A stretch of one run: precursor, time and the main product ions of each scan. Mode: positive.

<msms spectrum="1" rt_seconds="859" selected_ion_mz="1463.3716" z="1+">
<mz>1447.3521 1448.3486 1449.3444 1463.3727</mz>
<intensity>0.01 0.01 0.01 1.00</intensity>
</msms>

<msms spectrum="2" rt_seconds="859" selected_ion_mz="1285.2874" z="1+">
<mz>142.9091 142.9218 1269.2789 1270.2654 1285.2898</mz>
<intensity>0.01 0.02 0.01 0.01 1.00</intensity>
</msms>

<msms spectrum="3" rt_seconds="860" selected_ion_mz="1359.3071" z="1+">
<mz>150.9101 150.9237 151.0210 151.0348 151.1320 151.1458 1343.2738 1344.2712 1359.3082</mz>
<intensity>0.01 0.02 0.01 0.05 0.01 0.02 0.01 0.01 1.00</intensity>
</msms>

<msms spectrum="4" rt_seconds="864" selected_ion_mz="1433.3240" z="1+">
<mz>159.1335 159.1484 1418.2924 1433.3259</mz>
<intensity>0.01 0.02 0.01 1.00</intensity>
</msms>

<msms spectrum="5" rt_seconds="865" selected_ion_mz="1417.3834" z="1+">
<mz>1401.3492 1402.3566 1417.3854</mz>
<intensity>0.01 0.01 1.00</intensity>
</msms>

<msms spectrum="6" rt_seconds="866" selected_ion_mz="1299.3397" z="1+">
<mz>1283.3149 1284.3123 1299.3405</mz>
<intensity>0.01 0.01 1.00</intensity>
</msms>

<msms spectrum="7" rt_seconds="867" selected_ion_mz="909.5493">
<mz>101.0602 537.2259 555.2370 581.2179 587.2631 613.2406 614.2518 631.2529 632.2563 909.5493</mz>
<intensity>0.06 0.09 0.09 0.04 0.06 0.09 0.03 0.86 0.25 1.00</intensity>
</msms>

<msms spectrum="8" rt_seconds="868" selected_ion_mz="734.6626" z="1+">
<mz>81.6236 81.6290 81.7405 734.6623</mz>
<intensity>0.01 0.05 0.02 1.00</intensity>
</msms>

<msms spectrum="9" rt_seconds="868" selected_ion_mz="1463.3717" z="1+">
<mz>1447.3452 1448.3478 1449.3501 1463.3730</mz>
<intensity>0.01 0.01 0.01 1.00</intensity>
</msms>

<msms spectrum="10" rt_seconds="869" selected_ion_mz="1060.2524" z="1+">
<mz>117.9075 117.9171 357.0696 1045.2313 1060.2527</mz>
<intensity>0.01 0.03 0.01 0.01 1.00</intensity>
</msms>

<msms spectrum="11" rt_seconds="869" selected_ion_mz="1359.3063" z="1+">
<mz>150.9098 150.9237 151.0210 151.0349 151.1321 151.1459 1344.2731 1359.3085</mz>
<intensity>0.01 0.02 0.01 0.05 0.01 0.02 0.01 1.00</intensity>
</msms>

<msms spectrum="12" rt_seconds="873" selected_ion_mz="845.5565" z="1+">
<mz>63.0287 93.9508 94.0622 495.2765 522.2644 523.2706 524.2744 537.2477 538.2594 539.2661 540.2670 549.2505 550.2534 566.2510 567.2607 568.2645 827.5465 828.5494 845.5571</mz>
<intensity>0.02 0.05 0.03 0.02 0.02 0.24 0.06 0.04 0.02 0.13 0.03 0.12 0.04 0.09 0.49 0.13 0.27 0.14 1.00</intensity>
</msms>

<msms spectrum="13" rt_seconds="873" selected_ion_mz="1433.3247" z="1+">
<mz>159.1335 159.1484 1417.2896 1418.3018 1433.3257</mz>
<intensity>0.01 0.02 0.01 0.01 1.00</intensity>
</msms>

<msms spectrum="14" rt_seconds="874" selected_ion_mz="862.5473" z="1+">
<mz>64.9159 538.2578 539.2603 540.2593 566.2437 567.2464 583.2432 584.2506 585.2546 816.5536 817.5564 862.5484</mz>
<intensity>0.05 1.00 0.27 0.04 0.04 0.05 0.09 0.89 0.26 0.28 0.16 0.35</intensity>
</msms>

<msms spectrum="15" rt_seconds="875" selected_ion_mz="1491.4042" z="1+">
<mz>165.8088 165.8238 1475.3712 1476.3766 1491.4032</mz>
<intensity>0.01 0.02 0.01 0.01 1.00</intensity>
</msms>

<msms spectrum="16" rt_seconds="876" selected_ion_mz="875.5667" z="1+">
<mz>503.2437 537.2488 553.2794 554.2844 565.2446 566.2477 579.2639 596.2648 597.2706 598.2743 831.5777 857.5640 875.5678</mz>
<intensity>0.08 0.05 0.18 0.05 0.34 0.08 0.03 0.24 1.00 0.28 0.03 0.04 0.97</intensity>
</msms>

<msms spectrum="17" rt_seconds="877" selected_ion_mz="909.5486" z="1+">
<mz>101.0599 537.2266 555.2362 581.2150 587.2659 613.2429 630.2678 631.2531 632.2559 909.5496</mz>
<intensity>0.06 0.04 0.04 0.03 0.04 0.05 0.04 0.78 0.22 1.00</intensity>
</msms>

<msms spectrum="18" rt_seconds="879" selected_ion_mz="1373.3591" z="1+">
<mz>1357.3248 1358.3280 1373.3591</mz>
<intensity>0.01 0.01 1.00</intensity>
</msms>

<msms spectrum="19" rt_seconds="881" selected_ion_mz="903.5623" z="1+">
<mz>503.2443 537.2501 538.2551 565.2452 581.2772 606.2498 607.2550 608.2592 624.2570 625.2653 626.2674 885.5515 886.5549 903.5623</mz>
<intensity>0.05 0.20 0.14 0.09 0.09 0.03 0.13 0.04 0.07 1.00 0.32 0.38 0.22 0.76</intensity>
</msms>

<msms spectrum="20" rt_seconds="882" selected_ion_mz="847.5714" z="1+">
<mz>523.2720 524.2711 540.2705 550.2542 551.2624 567.2561 568.2666 569.2754 570.2789 828.5479 829.5557 847.5715</mz>
<intensity>0.02 0.04 0.02 0.02 0.02 0.04 0.25 0.56 0.13 0.05 0.06 1.00</intensity>
</msms>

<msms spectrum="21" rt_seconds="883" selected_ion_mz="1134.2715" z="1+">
<mz>125.9089 125.9194 126.0202 126.0307 126.1311 126.1416 1119.2467 1134.2715</mz>
<intensity>0.01 0.02 0.02 0.05 0.01 0.03 0.01 1.00</intensity>
</msms>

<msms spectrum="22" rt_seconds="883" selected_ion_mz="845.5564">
<mz>63.0284 93.9508 94.0622 495.2759 522.2674 523.2709 524.2739 537.2525 538.2529 539.2652 540.2691 549.2499 550.2531 566.2531 567.2606 568.2644 827.5486 828.5504 845.5567</mz>
<intensity>0.02 0.05 0.03 0.03 0.03 0.26 0.08 0.02 0.02 0.15 0.04 0.13 0.03 0.08 0.52 0.16 0.26 0.16 1.00</intensity>
</msms>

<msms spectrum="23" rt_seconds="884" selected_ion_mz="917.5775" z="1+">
<mz>71.0303 101.9522 551.2654 552.2700 607.2578 638.2752 639.2811 640.2844 830.5715 831.5708 885.5532 886.5553 917.5782</mz>
<intensity>0.05 0.05 1.00 0.34 0.05 0.08 0.80 0.24 0.07 0.04 0.06 0.03 0.94</intensity>
</msms>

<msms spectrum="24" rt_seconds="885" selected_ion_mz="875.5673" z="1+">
<mz>503.2439 552.2731 553.2809 554.2838 565.2444 566.2452 579.2631 596.2639 597.2707 598.2739 831.5770 832.5804 857.5563 875.5676</mz>
<intensity>0.05 0.08 0.37 0.10 0.20 0.05 0.04 0.18 0.72 0.20 0.26 0.13 0.03 1.00</intensity>
</msms>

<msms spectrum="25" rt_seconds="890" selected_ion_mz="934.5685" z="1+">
<mz>72.9182 655.2639 656.2715 657.2740 888.5744 934.5696</mz>
<intensity>0.06 0.11 1.00 0.28 0.04 0.46</intensity>
</msms>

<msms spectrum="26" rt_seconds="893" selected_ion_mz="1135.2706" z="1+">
<mz>126.0202 126.0307 126.1311 126.1417 1120.2518 1135.2710</mz>
<intensity>0.01 0.02 0.02 0.05 0.01 1.00</intensity>
</msms>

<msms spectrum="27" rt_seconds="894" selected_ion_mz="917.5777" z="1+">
<mz>71.0311 101.9532 102.0647 551.2657 552.2706 579.2606 607.2532 638.2725 639.2814 640.2853 885.5521 886.5542 917.5784</mz>
<intensity>0.04 0.04 0.03 0.43 0.18 0.10 0.07 0.06 0.83 0.23 0.14 0.07 1.00</intensity>
</msms>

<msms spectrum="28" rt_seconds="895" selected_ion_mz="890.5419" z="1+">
<mz>68.0271 239.0954 299.0618 355.0703 359.0301 429.0882 522.2528 540.2634 550.2557 551.2497 566.2429 568.2555 569.2575 584.2501 585.2536 594.2349 595.2415 609.2711 610.2734 611.2775 612.2445 613.2482 844.5551 859.5355 872.5320 873.5360</mz>
<intensity>0.04 0.03 0.04 0.06 0.06 0.04 0.07 0.04 0.04 0.08 0.04 0.41 0.13 0.32 0.11 0.34 0.15 0.17 0.54 0.56 1.00 0.31 0.04 0.14 0.42 0.19</intensity>
</msms>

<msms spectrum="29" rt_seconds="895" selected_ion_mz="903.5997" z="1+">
<mz>537.2490 538.2559 565.2490 581.2791 582.2750 592.2602 607.2550 624.2941 625.2871 626.2950 723.8640 885.5545 886.5510 903.5955</mz>
<intensity>0.04 0.03 0.02 0.01 0.01 0.01 0.03 0.07 0.26 0.08 0.01 0.09 0.05 1.00</intensity>
</msms>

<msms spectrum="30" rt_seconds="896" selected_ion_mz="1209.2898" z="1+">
<mz>1194.2662 1209.2905</mz>
<intensity>0.01 1.00</intensity>
</msms>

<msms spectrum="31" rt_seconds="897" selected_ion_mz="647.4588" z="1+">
<mz>57.0709 71.9351 71.9397 72.0468 72.0512 133.1013 147.1170 189.1637 291.1145 295.1827 347.1771 348.1809 385.2284 386.2322 403.2411 423.2064 441.2916 442.2952 479.2725 591.3942 592.4019 647.4590</mz>
<intensity>0.03 0.01 0.05 0.01 0.02 0.01 0.03 0.02 0.03 0.02 0.09 0.02 0.03 0.01 0.02 0.01 0.19 0.05 0.01 0.05 0.02 1.00</intensity>
</msms>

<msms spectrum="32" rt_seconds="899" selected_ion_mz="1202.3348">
<mz>167.0554 221.0839 225.0426 239.0947 240.0955 281.0504 295.1030 299.0615 300.0623 313.1136 355.0698 356.0699 359.0283 369.1221 373.0807 415.0370 415.1246 429.0888 430.0892 503.1074 504.1083 577.1260 1133.2726 1134.2708 1135.2704 1202.3334</mz>
<intensity>0.03 0.06 0.06 0.41 0.03 0.04 0.20 0.59 0.06 0.05 0.83 0.12 0.09 0.15 0.05 0.06 0.04 1.00 0.18 0.51 0.10 0.03 0.04 0.08 0.05 0.10</intensity>
</msms>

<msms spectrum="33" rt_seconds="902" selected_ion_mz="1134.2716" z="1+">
<mz>125.9089 125.9195 126.0202 126.0307 126.1313 126.1417 1119.2578 1120.2384 1134.2722</mz>
<intensity>0.01 0.02 0.02 0.05 0.01 0.03 0.01 0.01 1.00</intensity>
</msms>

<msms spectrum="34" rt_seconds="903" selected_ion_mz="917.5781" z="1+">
<mz>71.0311 101.9532 551.2665 552.2696 579.2609 580.2654 607.2573 638.2759 639.2814 640.2852 799.5515 885.5519 886.5608 917.5786</mz>
<intensity>0.04 0.05 0.06 0.04 0.12 0.03 0.06 0.03 0.73 0.17 0.02 0.10 0.04 1.00</intensity>
</msms>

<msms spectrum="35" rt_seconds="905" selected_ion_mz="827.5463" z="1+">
<mz>61.0275 503.2442 504.2472 521.2550 522.2572 549.2501 550.2534</mz>
<intensity>0.05 0.15 0.04 0.12 0.03 1.00 0.32</intensity>
</msms>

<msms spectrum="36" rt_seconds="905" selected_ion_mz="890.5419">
<mz>68.0271 167.0555 225.0434 239.0952 299.0614 355.0696 356.0712 357.0688 359.0287 360.0285 429.0879 430.0921 522.2538 540.2648 551.2546 566.2448 568.2557 569.2570 584.2502 585.2545 594.2353 595.2411 609.2659 610.2740 611.2784 612.2454 613.2477 844.5479 859.5308 872.5303 873.5350</mz>
<intensity>0.04 0.03 0.04 0.09 0.08 0.19 0.08 0.03 0.15 0.06 0.12 0.06 0.06 0.03 0.06 0.05 0.46 0.12 0.36 0.06 0.38 0.14 0.05 0.18 0.18 1.00 0.28 0.03 0.03 0.40 0.23</intensity>
</msms>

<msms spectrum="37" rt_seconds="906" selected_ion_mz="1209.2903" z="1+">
<mz>1193.2810 1194.2645 1209.2905</mz>
<intensity>0.01 0.01 1.00</intensity>
</msms>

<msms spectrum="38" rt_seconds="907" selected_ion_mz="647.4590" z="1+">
<mz>57.0709 71.9396 72.0511 147.1167 189.1642 291.1135 295.1831 329.1650 347.1771 348.1822 385.2286 403.2406 423.2118 441.2915 442.2951 591.3967 592.4019 647.4590</mz>
<intensity>0.04 0.05 0.02 0.03 0.02 0.03 0.01 0.01 0.09 0.02 0.03 0.02 0.01 0.20 0.06 0.05 0.02 1.00</intensity>
</msms>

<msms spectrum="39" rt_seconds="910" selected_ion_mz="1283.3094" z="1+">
<mz>142.4799 142.5782 142.5909 142.7019 1268.2820 1283.3093</mz>
<intensity>0.02 0.02 0.05 0.02 0.01 1.00</intensity>
</msms>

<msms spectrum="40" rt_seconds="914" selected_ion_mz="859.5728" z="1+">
<mz>91.9495 549.2501 550.2534 553.2812 554.2874 580.2687 581.2759 582.2797 827.5462 828.5494 859.5723</mz>
<intensity>0.03 0.25 0.07 0.10 0.03 0.12 0.42 0.13 0.66 0.36 1.00</intensity>
</msms>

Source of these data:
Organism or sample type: Desmonostoc muscorum
MS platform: Q Exactive Focus
Study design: Solid-phase extraction fractions of increasing polarity (n-hexane, ethyl acetate, methanol) from the cyanobacterium Desmonostoc muscorum LEGE 12446 were analysed by LC-MS/MS for natural products.
Preparation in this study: SPE fractionation with n-hexane, ethyl acetate and methanol; analysed on a Q Exactive Focus.
Sample: strain: LEGE 12446; method: Q Exactive Focus; material: cyanobacterial biomass extract
Project: Desmonostoc muscorum LEGE 12446
Keywords: Cyanobacteria, Natural Products
